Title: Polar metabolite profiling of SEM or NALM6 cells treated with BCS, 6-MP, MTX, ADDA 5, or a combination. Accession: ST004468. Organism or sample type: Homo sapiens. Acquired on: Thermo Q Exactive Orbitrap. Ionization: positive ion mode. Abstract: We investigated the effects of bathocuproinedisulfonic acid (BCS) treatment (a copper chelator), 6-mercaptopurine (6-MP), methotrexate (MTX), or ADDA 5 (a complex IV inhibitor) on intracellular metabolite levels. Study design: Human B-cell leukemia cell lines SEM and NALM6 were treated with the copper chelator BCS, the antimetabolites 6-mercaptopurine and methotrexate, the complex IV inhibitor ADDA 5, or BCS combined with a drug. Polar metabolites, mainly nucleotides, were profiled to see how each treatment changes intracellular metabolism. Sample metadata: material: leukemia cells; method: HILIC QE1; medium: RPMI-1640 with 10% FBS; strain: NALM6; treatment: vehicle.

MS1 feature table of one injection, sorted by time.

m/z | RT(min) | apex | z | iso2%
330.080 | 5.78 | 8.8e4 | - | -
197.056 | 5.78 | 8.2e4 | - | -
288.071 | 5.78 | 7.6e4 | - | -
260.185 | 5.78 | 7.4e4 | - | -
146.044 | 5.80 | 3.9e5 | - | -
174.039 | 5.80 | 3.0e5 | - | -
246.108 | 5.80 | 1.8e5 | - | -
150.076 | 5.80 | 1.3e5 | - | -
180.050 | 5.80 | 1.1e5 | - | -
232.042 | 5.80 | 9.1e4 | - | -
170.092 | 5.80 | 9.0e4 | - | -
130.086 | 5.80 | 7.8e4 | - | -
194.117 | 5.83 | 1.3e5 | - | -
84.055 | 5.83 | 1.2e5 | - | -
77.091 | 5.88 | 8.0e5 | - | -
72.081 | 5.88 | 3.3e5 | - | -
316.042 | 5.88 | 1.6e5 | - | -
804.942 | 5.88 | 1.6e5 | - | -
152.082 | 5.88 | 9.7e4 | - | -
116.107 | 5.88 | 8.1e4 | - | -
295.113 | 5.88 | 6.4e4 | - | -
747.607 | 5.88 | 6.3e4 | - | -
350.059 | 5.88 | 6.2e4 | - | -
201.050 | 5.91 | 1.6e5 | - | -
132.065 | 5.91 | 1.3e5 | - | -
123.096 | 5.91 | 9.9e4 | - | -
234.076 | 5.91 | 9.5e4 | - | -
260.076 | 5.94 | 4.2e5 | - | -
76.039 | 5.94 | 9.7e4 | - | -
172.141 | 5.94 | 8.6e4 | - | -
138.091 | 5.94 | 8.2e4 | - | -
128.107 | 5.94 | 5.9e4 | - | -
241.154 | 5.97 | 8.5e5 | 1 | -
518.256 | 5.97 | 7.7e5 | - | -
397.145 | 5.97 | 6.5e5 | 1 | -
721.506 | 5.97 | 5.3e5 | - | -
435.219 | 5.97 | 4.8e5 | - | -
182.044 | 5.97 | 4.1e5 | - | -
438.220 | 5.97 | 4.1e5 | - | -
386.162 | 5.97 | 3.3e5 | - | -
370.167 | 5.97 | 3.1e5 | - | -
200.055 | 5.97 | 3.0e5 | - | -
299.085 | 5.97 | 2.8e5 | - | -
503.230 | 5.97 | 1.8e5 | - | -
133.079 | 5.97 | 1.3e5 | - | -
521.196 | 5.97 | 1.2e5 | - | -
199.144 | 5.97 | 1.1e5 | - | -
484.253 | 5.97 | 8.0e4 | - | -
142.086 | 5.97 | 7.7e4 | - | -
343.147 | 5.97 | 7.4e4 | - | -
185.044 | 5.97 | 6.9e4 | - | -
151.096 | 5.97 | 5.8e4 | - | -
336.139 | 5.99 | 2.9e5 | - | -
334.112 | 5.99 | 1.9e5 | - | -
163.097 | 6.05 | 2.9e5 | - | -
134.081 | 6.05 | 1.6e5 | - | -
117.067 | 6.05 | 1.4e5 | - | -
100.082 | 6.05 | 1.4e5 | - | -
152.016 | 6.05 | 8.9e4 | - | -
393.150 | 6.07 | 7.6e5 | 1 | -
240.109 | 6.07 | 4.8e5 | - | -
116.066 | 6.07 | 3.7e5 | - | -
242.124 | 6.07 | 2.5e5 | - | -
408.971 | 6.07 | 2.0e5 | - | -
116.076 | 6.07 | 1.6e5 | - | -
166.072 | 6.10 | 6.0e5 | - | -
126.087 | 6.10 | 2.1e5 | - | -
176.139 | 6.10 | 2.1e5 | - | -
241.117 | 6.10 | 1.9e5 | - | -
161.082 | 6.10 | 1.2e5 | - | -
288.119 | 6.10 | 1.2e5 | - | -
237.163 | 6.10 | 1.1e5 | - | -
206.077 | 6.10 | 9.8e4 | - | -
393.290 | 6.10 | 9.4e4 | - | -
224.039 | 6.10 | 8.9e4 | - | -
139.988 | 6.10 | 7.7e4 | - | -
100.039 | 6.10 | 7.5e4 | - | -
181.028 | 6.13 | 5.6e5 | - | -
116.075 | 6.13 | 3.7e5 | - | -
75.075 | 6.13 | 3.3e5 | - | -
116.074 | 6.13 | 2.9e5 | - | -
165.087 | 6.13 | 2.3e5 | - | -
228.086 | 6.13 | 2.0e5 | - | -
320.078 | 6.13 | 1.7e5 | - | -
292.113 | 6.13 | 1.4e5 | - | -
247.109 | 6.13 | 1.2e5 | - | -
116.104 | 6.13 | 1.2e5 | - | -
116.063 | 6.13 | 1.1e5 | - | -
363.139 | 6.13 | 1.0e5 | - | -
147.055 | 6.13 | 9.0e4 | - | -
158.092 | 6.13 | 8.7e4 | - | -
306.129 | 6.13 | 7.5e4 | - | -
103.039 | 6.15 | 7.9e5 | - | -
165.051 | 6.15 | 5.9e5 | - | -
197.000 | 6.15 | 5.9e5 | - | -
121.081 | 6.15 | 2.5e5 | - | -
410.373 | 6.15 | 2.0e5 | - | -
199.999 | 6.15 | 1.5e5 | - | -
124.070 | 6.15 | 1.3e5 | - | -
222.055 | 6.15 | 1.2e5 | - | -
167.154 | 6.15 | 9.9e4 | - | -
157.133 | 6.15 | 9.8e4 | - | -
295.053 | 6.18 | 4.9e5 | - | -
85.028 | 6.18 | 3.5e5 | - | -
199.001 | 6.18 | 3.1e5 | - | -
183.061 | 6.18 | 1.9e5 | - | -
121.062 | 6.18 | 1.7e5 | - | -
120.060 | 6.18 | 1.7e5 | - | -
436.222 | 6.18 | 1.6e5 | - | -
200.996 | 6.18 | 1.4e5 | - | -
157.170 | 6.18 | 1.4e5 | - | -
141.138 | 6.18 | 1.3e5 | - | -
140.002 | 6.18 | 1.2e5 | - | -
244.088 | 6.18 | 9.8e4 | - | -
120.030 | 6.18 | 9.6e4 | - | -
302.244 | 6.18 | 7.7e4 | - | -
230.186 | 6.21 | 2.5e5 | - | -
180.086 | 6.21 | 1.3e5 | - | -
271.092 | 6.23 | 9.4e5 | - | -
347.108 | 6.26 | 9.4e5 | - | -
328.077 | 6.26 | 5.6e5 | - | -
124.123 | 6.26 | 5.1e5 | - | -
343.113 | 6.26 | 5.1e5 | - | -
391.134 | 6.26 | 4.8e5 | - | -
286.103 | 6.26 | 4.5e5 | - | -
228.050 | 6.26 | 3.7e5 | - | -
298.053 | 6.26 | 3.5e5 | - | -
424.080 | 6.26 | 3.2e5 | - | -
385.087 | 6.26 | 3.2e5 | - | -
385.069 | 6.26 | 2.9e5 | - | -
186.039 | 6.26 | 2.8e5 | - | -
242.113 | 6.26 | 2.6e5 | - | -
297.070 | 6.26 | 2.3e5 | - | -
476.036 | 6.26 | 2.1e5 | - | -
367.059 | 6.26 | 2.1e5 | - | -
470.140 | 6.26 | 2.0e5 | - | -
398.119 | 6.26 | 1.5e5 | - | -
323.087 | 6.26 | 1.3e5 | - | -
213.087 | 6.29 | 9.6e5 | - | -
124.063 | 6.29 | 9.2e5 | - | -
239.066 | 6.29 | 8.7e5 | - | -
258.060 | 6.29 | 8.6e5 | - | -
289.103 | 6.29 | 8.3e5 | - | -
344.108 | 6.29 | 7.2e5 | - | -
199.071 | 6.29 | 6.4e5 | - | -
419.129 | 6.29 | 5.6e5 | - | -
452.075 | 6.29 | 5.5e5 | 1 | -
415.097 | 6.29 | 5.4e5 | - | -
386.119 | 6.29 | 5.3e5 | - | -
403.079 | 6.29 | 5.1e5 | - | -
317.097 | 6.29 | 4.8e5 | - | -
433.108 | 6.29 | 4.3e5 | - | -
372.140 | 6.29 | 3.9e5 | - | -
261.144 | 6.29 | 3.9e5 | - | -
241.081 | 6.29 | 3.8e5 | - | -
371.108 | 6.29 | 3.8e5 | - | -
640.035 | 6.29 | 3.8e5 | - | -
396.085 | 6.29 | 3.6e5 | - | -
380.091 | 6.29 | 3.5e5 | - | -
438.060 | 6.29 | 3.5e5 | - | -
356.108 | 6.29 | 3.2e5 | - | -
329.097 | 6.29 | 3.2e5 | - | -
404.129 | 6.29 | 3.1e5 | - | -
445.108 | 6.29 | 3.1e5 | - | -
357.092 | 6.29 | 3.0e5 | - | -
512.096 | 6.29 | 3.0e5 | - | -
302.098 | 6.29 | 3.0e5 | - | -
291.082 | 6.29 | 2.9e5 | - | -
389.118 | 6.29 | 2.7e5 | - | -
229.154 | 6.29 | 2.6e5 | - | -
217.118 | 6.29 | 2.6e5 | - | -
388.134 | 6.29 | 2.5e5 | - | -
228.098 | 6.29 | 2.5e5 | - | -
524.043 | 6.29 | 2.5e5 | - | -
196.108 | 6.29 | 2.4e5 | - | -
423.049 | 6.29 | 2.4e5 | - | -
416.129 | 6.29 | 2.3e5 | - | -
453.161 | 6.29 | 2.3e5 | - | -
313.066 | 6.29 | 2.2e5 | - | -
425.140 | 6.29 | 2.2e5 | - | -
451.101 | 6.29 | 2.2e5 | - | -
511.130 | 6.29 | 2.1e5 | - | -
540.091 | 6.29 | 2.1e5 | - | -
438.124 | 6.29 | 2.0e5 | - | -
117.067 | 6.29 | 1.9e5 | - | -
244.093 | 6.29 | 1.7e5 | - | -
151.050 | 6.29 | 1.7e5 | - | -
401.082 | 6.29 | 1.6e5 | - | -
373.123 | 6.29 | 1.5e5 | - | -
238.082 | 6.29 | 1.5e5 | - | -
283.092 | 6.29 | 1.5e5 | - | -
176.081 | 6.29 | 1.1e5 | - | -
124.080 | 6.31 | 6.0e5 | - | -
228.061 | 6.31 | 5.3e5 | - | -
120.068 | 6.31 | 4.7e5 | - | -
340.113 | 6.31 | 4.0e5 | - | -
187.107 | 6.31 | 3.1e5 | - | -
120.071 | 6.31 | 2.3e5 | - | -
272.076 | 6.31 | 1.9e5 | - | -
183.076 | 6.34 | 8.7e5 | - | -
